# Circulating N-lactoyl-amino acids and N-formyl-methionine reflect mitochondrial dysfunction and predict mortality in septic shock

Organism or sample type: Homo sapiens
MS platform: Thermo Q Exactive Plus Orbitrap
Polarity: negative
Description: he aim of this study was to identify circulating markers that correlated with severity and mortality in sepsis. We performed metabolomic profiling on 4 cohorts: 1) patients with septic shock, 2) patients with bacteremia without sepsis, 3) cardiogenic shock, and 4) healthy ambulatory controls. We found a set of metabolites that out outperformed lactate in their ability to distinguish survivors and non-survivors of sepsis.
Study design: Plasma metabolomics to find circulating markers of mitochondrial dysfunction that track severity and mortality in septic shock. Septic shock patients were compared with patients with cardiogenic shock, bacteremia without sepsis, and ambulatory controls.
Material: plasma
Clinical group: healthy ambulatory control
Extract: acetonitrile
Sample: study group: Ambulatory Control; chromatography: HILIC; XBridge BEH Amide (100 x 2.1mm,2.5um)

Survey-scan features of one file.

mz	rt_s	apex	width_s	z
158.067	331	1.3e5	14	-
677.903	331	1.3e5	5	-
816.825	331	1.2e5	5	-
707.939	331	1.2e5	5	-
421.907	331	1.1e5	7	-
486.955	331	1.1e5	5	-
88.069	331	7.7e4	7	-
369.007	331	6.2e4	6	-
173.053	333	7.9e5	8	-
342.971	333	7.1e5	6	-
511.984	333	6.9e5	5	-
316.031	333	6.6e5	5	-
440.948	333	6.1e5	6	-
319.041	333	5.9e5	5	-
169.002	333	5.5e5	6	-
514.995	333	5.2e5	5	-
339.961	333	4.8e5	6	-
170.043	333	4.4e5	7	-
191.007	333	4.3e5	6	-
156.969	333	3.8e5	5	-
410.998	333	3.6e5	5	-
175.012	333	3.5e5	7	-
92.048	333	3.5e5	5	-
416.006	333	3.1e5	5	-
147.017	333	3.0e5	6	-
170.033	333	2.8e5	7	-
90.045	333	2.7e5	6	-
88.043	333	2.7e5	5	-
437.938	333	2.6e5	6	-
172.002	333	2.3e5	6	-
144.007	333	2.3e5	5	-
244.994	333	2.1e5	6	-
89.038	333	1.9e5	6	-
202.080	333	1.9e5	3	-
344.969	333	1.8e5	5	-
424.917	333	1.7e5	7	-
620.870	333	1.3e5	7	-
119.045	333	1.3e5	7	-
323.930	333	1.2e5	6	-
720.846	333	1.1e5	5	-
582.914	333	1.1e5	6	-
88.068	333	9.1e4	7	-
522.893	333	8.0e4	6	-
466.985	333	7.4e4	6	-
143.107	333	6.2e4	13	-
263.095	334	4.0e5	6	-
260.084	334	2.4e5	3	-
88.038	334	2.2e5	6	-
326.940	334	2.1e5	6	-
370.078	334	1.8e5	5	-
329.035	334	1.7e5	5	-
363.972	334	1.2e5	5	-
97.965	334	1.1e5	15	-
171.037	334	9.9e4	7	-
157.056	335	8.5e5	13	-
257.066	335	6.1e5	6	-
326.016	335	3.5e5	6	-
168.078	335	3.5e5	9	-
423.994	335	3.2e5	6	-
168.018	335	2.3e5	5	-
266.055	335	1.6e5	6	-
219.038	335	1.6e5	7	-
265.995	335	1.4e5	5	-
213.039	335	8.2e4	6	-
199.038	335	5.9e4	6	-
312.823	335	3.9e4	7	-
156.927	336	5.2e5	7	-
201.088	336	2.9e5	7	-
248.000	336	1.9e5	5	-
214.023	336	1.6e5	5	-
144.067	336	1.1e5	7	-
244.113	336	1.0e5	7	-
222.048	336	9.6e4	7	-
134.047	336	5.7e4	6	-
271.114	337	4.3e5	8	-
252.892	337	4.1e5	7	-
277.134	337	4.0e5	6	-
150.023	337	3.3e5	8	-
268.104	337	2.8e5	7	-
221.031	337	2.8e5	5	-
271.070	337	2.3e5	5	-
274.124	337	2.2e5	8	-
211.075	337	2.0e5	7	-
350.870	337	1.9e5	8	-
267.090	337	1.6e5	8	-
196.926	337	1.5e5	8	-
238.093	337	1.2e5	6	-
296.882	337	1.1e5	10	-
208.065	337	1.1e5	7	-
394.859	337	1.1e5	15	-
154.062	337	8.0e4	7	-
106.041	337	6.7e4	7	-
281.248	337	4.6e4	6	-
92.975	337	4.6e4	5	-
182.032	338	6.0e5	6	-
129.019	338	2.7e5	8	-
202.012	338	2.4e5	4	-
155.046	338	2.0e5	5	-
254.891	338	8.4e4	6	-
87.020	338	7.5e4	8	-
145.062	338	7.4e4	5	-
193.035	338	7.4e4	5	-
283.264	338	6.8e4	7	-
492.837	338	4.3e4	7	-
212.160	340	5.5e5	5	-
327.152	340	5.5e5	5	-
199.001	340	5.4e5	4	-
94.981	340	5.1e5	7	-
116.960	340	3.4e5	8	-
256.086	340	2.8e5	5	-
191.020	340	2.7e5	6	-
203.104	340	2.6e5	5	-
91.030	340	2.2e5	9	-
236.861	340	2.2e5	6	-
160.949	340	2.1e5	6	-
147.030	340	1.5e5	9	-
199.013	340	1.3e5	5	-
334.838	340	1.2e5	6	-
95.025	340	1.2e5	28	-
95.986	340	1.1e5	5	-
230.007	340	8.5e4	5	-
72.970	340	7.5e4	5	-
139.026	340	7.3e4	5	-
117.019	341	3.8e5	5	-
105.019	341	2.0e5	7	-
590.968	343	7.9e5	7	-
446.063	343	7.9e5	7	-
672.970	343	6.6e5	7	-
322.995	343	5.3e5	6	-
337.060	343	4.5e5	5	-
582.980	343	4.3e5	3	-
334.050	343	3.9e5	5	-
528.066	344	5.0e5	6	-
524.996	344	4.7e5	6	-
754.973	344	4.3e5	8	-
918.979	344	3.6e5	10	-
664.984	344	3.1e5	8	-
419.063	344	3.0e5	8	-
610.070	344	2.4e5	6	-
746.987	344	2.1e5	8	-
416.053	344	2.1e5	7	-
648.047	345	8.1e5	6	-
730.050	345	5.8e5	6	-
308.031	345	4.0e5	32	-
79.451	345	2.6e5	9	-
362.033	345	2.3e5	5	-
812.051	345	2.0e5	6	-
127.997	347	7.9e5	34	-
650.053	347	7.6e5	7	-
891.025	347	3.3e5	11	2
628.477	347	2.0e5	6	-
116.972	348	8.5e5	18	-
305.000	348	6.5e5	29	-
727.019	348	5.5e5	14	-
223.005	348	4.8e5	8	-
650.013	348	4.3e5	11	-
386.993	348	4.2e5	31	-
768.020	348	4.1e5	13	-
118.969	348	2.9e5	15	-
362.982	348	2.7e5	13	-
97.027	348	2.6e5	9	-
142.014	348	2.4e5	15	-
698.024	348	1.9e5	7	-
691.193	348	1.8e5	14	-
141.033	349	7.5e5	14	-
537.017	349	5.1e5	8	-
304.844	349	4.4e5	6	-
686.017	349	3.6e5	17	-
144.025	349	3.5e5	33	-
222.908	349	3.3e5	9	-
171.028	349	3.1e5	36	-
305.051	349	3.0e5	10	-
305.197	349	2.9e5	7	-
386.773	349	2.6e5	14	-
304.963	349	2.1e5	14	-
222.982	349	1.8e5	15	-
331.000	349	1.6e5	10	-
717.044	350	6.8e5	20	-
305.047	350	6.6e5	33	-
809.022	350	5.7e5	6	2
140.108	350	5.0e5	22	-
223.035	350	4.9e5	34	-
873.985	350	4.3e5	16	-
698.999	350	3.1e5	7	-
280.979	350	2.8e5	10	-
140.009	350	2.3e5	11	-
920.547	350	2.1e5	6	-
73.002	350	1.9e5	9	-
265.017	350	1.8e5	9	-
82.114	350	1.7e5	9	-
341.108	351	7.0e5	5	-
850.525	351	2.9e5	14	-
645.016	351	2.9e5	16	-
756.038	351	2.2e5	10	-
125.993	351	1.8e5	8	-
141.003	352	5.4e5	21	-
534.017	352	4.8e5	18	-
117.019	352	4.3e5	5	-
126.006	352	2.8e5	15	-
799.047	352	2.6e5	14	-
